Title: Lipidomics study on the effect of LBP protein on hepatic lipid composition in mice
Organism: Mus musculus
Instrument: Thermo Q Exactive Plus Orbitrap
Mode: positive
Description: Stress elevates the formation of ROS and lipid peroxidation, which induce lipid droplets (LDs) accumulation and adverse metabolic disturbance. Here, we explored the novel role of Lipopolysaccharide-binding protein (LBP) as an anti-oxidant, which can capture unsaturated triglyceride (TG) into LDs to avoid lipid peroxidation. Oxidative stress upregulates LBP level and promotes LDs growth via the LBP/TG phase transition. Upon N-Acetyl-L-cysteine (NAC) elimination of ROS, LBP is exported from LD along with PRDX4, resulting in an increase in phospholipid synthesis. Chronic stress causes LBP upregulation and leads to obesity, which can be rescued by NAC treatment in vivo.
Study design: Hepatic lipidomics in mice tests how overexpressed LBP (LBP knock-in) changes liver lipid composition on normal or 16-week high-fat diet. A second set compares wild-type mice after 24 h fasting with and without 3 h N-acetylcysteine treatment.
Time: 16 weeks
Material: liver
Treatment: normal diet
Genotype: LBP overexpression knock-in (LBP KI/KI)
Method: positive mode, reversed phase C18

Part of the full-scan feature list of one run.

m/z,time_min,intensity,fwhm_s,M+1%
1020.9940,18.46,9.0e5,5,-
960.8986,18.46,1.1e5,8,-
339.2541,18.46,1.0e5,59,-
257.2679,18.46,1.0e5,46,-
346.2599,18.46,7.9e4,36,-
413.2680,18.48,1.8e5,77,-
210.0804,18.48,9.7e4,43,-
264.1969,18.48,9.4e4,13,-
378.9793,18.48,8.5e4,11,-
233.1545,18.48,8.4e4,19,-
546.4390,18.48,8.1e4,9,-
980.2824,18.48,7.4e4,16,-
285.1708,18.50,1.3e5,52,-
358.2600,18.50,1.3e5,39,-
367.2486,18.50,1.1e5,66,-
615.5783,18.50,1.1e5,59,-
606.5566,18.50,8.3e4,15,-
257.1393,18.53,2.2e5,90,-
265.0045,18.53,1.6e5,77,-
327.2906,18.53,1.4e5,78,-
527.4372,18.53,1.1e5,31,-
427.3074,18.53,9.5e4,12,-
311.1863,18.53,8.8e4,35,-
307.2278,18.55,1.0e5,55,-
439.3437,18.55,9.0e4,17,-
215.0924,18.55,7.9e4,9,-
1749.5955,18.55,7.4e4,7,-
1075.0417,18.57,4.6e5,4,-
1179.0830,18.57,1.6e5,13,-
221.1545,18.57,1.4e5,78,-
385.3382,18.57,1.4e5,28,-
933.8683,18.59,1.2e5,35,-
544.4233,18.59,1.0e5,24,-
295.1546,18.59,9.4e4,13,-
220.0402,18.59,9.4e4,22,-
379.0150,18.59,8.8e4,18,-
207.1025,18.59,8.8e4,20,-
251.1287,18.59,8.1e4,14,-
1050.0297,18.62,6.2e5,5,-
411.3487,18.62,7.7e4,35,-
751.5652,18.64,2.2e5,79,-
512.4180,18.64,2.0e5,90,-
366.1997,18.64,2.0e5,78,-
587.5468,18.64,1.5e5,77,-
447.3497,18.64,1.3e5,38,-
351.2544,18.64,1.2e5,42,-
370.3330,18.64,1.2e5,70,-
420.9906,18.64,8.9e4,16,-
357.2648,18.64,7.9e4,24,-
903.8220,18.66,1.1e5,24,-
310.0097,18.66,9.8e4,8,-
259.1187,18.66,8.4e4,22,-
287.1499,18.66,8.2e4,17,-
504.3917,18.68,2.9e5,92,-
546.4027,18.68,2.3e5,79,-
269.1757,18.68,1.7e5,77,-
298.2751,18.68,1.4e5,75,-
687.2055,18.68,1.2e5,75,-
257.2121,18.68,9.8e4,12,-
427.3801,18.68,9.7e4,61,-
712.6482,18.68,9.3e4,17,-
342.2650,18.68,8.5e4,23,-
269.1389,18.71,1.1e5,32,-
360.2758,18.71,9.5e4,28,-
245.1758,18.71,8.5e4,12,-
916.7224,18.71,8.4e4,11,-
1103.0726,18.73,6.1e5,5,81
262.0513,18.73,2.9e5,79,-
273.1343,18.73,1.2e5,78,-
241.2230,18.73,1.2e5,46,-
432.3338,18.73,1.0e5,38,-
265.1445,18.73,1.0e5,38,-
420.3206,18.73,9.9e4,24,-
270.0438,18.73,9.0e4,15,-
370.2965,18.73,7.9e4,15,-
887.6878,18.73,7.6e4,19,-
1077.0568,18.75,1.0e6,5,-
340.2853,18.75,1.1e5,31,-
456.3932,18.75,7.6e4,5,-
209.0816,18.77,1.3e5,75,-
505.3947,18.77,1.1e5,24,-
474.3445,18.77,9.2e4,11,-
394.3542,18.79,1.5e5,71,-
273.1707,18.79,9.9e4,26,-
688.5947,18.79,9.6e4,7,-
337.2381,18.79,8.5e4,23,-
287.1864,18.79,7.8e4,13,-
239.2259,18.82,3.8e5,64,-
765.5809,18.82,3.3e5,79,-
455.3899,18.82,2.7e5,63,-
229.1091,18.82,1.9e5,81,-
328.2488,18.82,1.6e5,79,-
239.1651,18.82,1.4e5,78,-
340.2946,18.82,1.4e5,74,-
369.3532,18.82,9.0e4,31,-
259.1188,18.82,8.1e4,13,-
221.1181,18.84,1.2e5,58,-
342.1927,18.84,1.1e5,55,-
222.1499,18.84,8.2e4,26,-
273.1860,18.84,7.8e4,21,-
1131.1052,18.86,4.6e5,5,78
260.1504,18.86,1.4e5,39,-
455.3386,18.86,1.2e5,24,-
492.4069,18.86,1.2e5,75,-
300.2180,18.86,1.0e5,32,-
462.3445,18.86,9.5e4,13,-
393.1017,18.86,8.7e4,22,-
219.1388,18.86,8.5e4,30,-
909.7895,18.86,8.5e4,17,-
247.2068,18.86,7.6e4,9,-
1106.0926,18.88,5.4e5,4,-
1691.5176,18.88,1.1e5,32,-
446.3497,18.88,1.0e5,39,-
280.0727,18.88,8.1e4,15,-
272.2596,18.88,7.5e4,12,-
309.2435,18.91,2.2e5,90,-
629.5578,18.91,2.0e5,79,-
685.2070,18.93,3.9e5,91,-
852.9007,18.93,1.7e5,58,-
219.2117,18.93,1.5e5,79,-
875.7401,18.93,1.3e5,27,-
213.4552,18.93,1.1e5,9,-
283.1550,18.93,1.0e5,9,-
1747.5799,18.93,8.8e4,16,-
640.5548,18.93,8.6e4,12,-
321.2428,18.93,7.9e4,12,-
427.3073,18.93,7.8e4,13,-
227.2073,18.93,7.5e4,11,-
225.2102,18.95,2.4e5,61,-
303.1305,18.95,2.2e5,59,-
331.2854,18.95,1.6e5,79,-
327.2179,18.95,1.5e5,77,-
852.7270,18.95,1.3e5,12,-
1007.6562,18.95,1.2e5,20,-
939.9086,18.95,1.1e5,14,-
297.1709,18.95,1.0e5,10,-
219.1754,18.95,1.0e5,13,-
290.2701,18.95,8.7e4,15,-
420.9906,18.95,8.5e4,8,-
294.1249,18.95,8.5e4,16,-
825.8240,18.95,7.4e4,7,-
613.1858,18.97,1.6e5,78,-
884.8508,18.97,1.4e5,30,-
285.1551,18.97,1.3e5,38,-
1722.5684,18.97,9.8e4,20,-
295.1547,18.97,8.7e4,12,-
380.3386,18.97,7.9e4,16,-
232.1187,18.97,7.8e4,16,-
600.4717,19.00,1.1e5,50,-
766.5848,19.00,1.0e5,8,-
277.1809,19.00,9.3e4,26,-
978.9484,19.00,8.2e4,10,-
331.1617,19.02,4.7e5,86,-
750.5621,19.02,4.1e5,91,-
380.2154,19.02,2.7e5,79,-
237.0840,19.02,2.0e5,64,-
441.3742,19.02,1.2e5,59,-
220.0403,19.02,9.7e4,12,-
569.9084,19.02,9.4e4,16,-
256.2363,19.02,9.2e4,14,-
1748.5862,19.02,7.9e4,8,-
216.1605,19.02,7.3e4,15,-
365.1068,19.04,4.2e5,91,-
323.2230,19.04,1.3e5,79,-
345.8989,19.04,1.1e5,30,-
296.2595,19.04,8.8e4,62,-
338.3429,19.07,2.5e5,79,-
310.0100,19.07,1.3e5,22,-
560.4179,19.07,1.0e5,16,-
514.4126,19.07,8.9e4,19,-
486.3815,19.07,8.1e4,13,-
277.9113,19.09,2.0e5,77,-
656.5856,19.09,1.4e5,77,-
601.5260,19.09,1.3e5,61,-
257.2679,19.09,1.1e5,7,-
820.7426,19.11,4.1e5,5,-
794.7268,19.11,3.2e5,5,-
614.5741,19.11,2.6e5,79,-
243.1965,19.11,9.2e4,12,-
846.7579,19.13,7.6e5,7,64
243.0204,19.13,2.7e5,89,-
872.7755,19.13,2.3e5,5,-
280.2646,19.13,2.1e5,90,-
297.2072,19.13,1.5e5,79,-
528.4286,19.13,1.4e5,34,-
759.2267,19.13,1.4e5,22,-
932.8676,19.15,6.6e5,17,69
612.5594,19.15,6.4e5,173,-
918.8524,19.15,5.8e5,5,-
255.2329,19.15,4.2e5,168,-
280.1635,19.15,3.4e5,91,-
241.2170,19.15,1.9e5,91,-
278.2207,19.15,1.6e5,90,-
267.1601,19.15,1.5e5,78,-
871.7175,19.17,1.3e6,5,-
836.7740,19.17,1.2e6,7,71
523.4744,19.17,1.1e6,7,43
903.8205,19.17,9.5e5,5,-
902.8198,19.17,8.6e5,4,-
586.5431,19.17,3.5e5,92,-
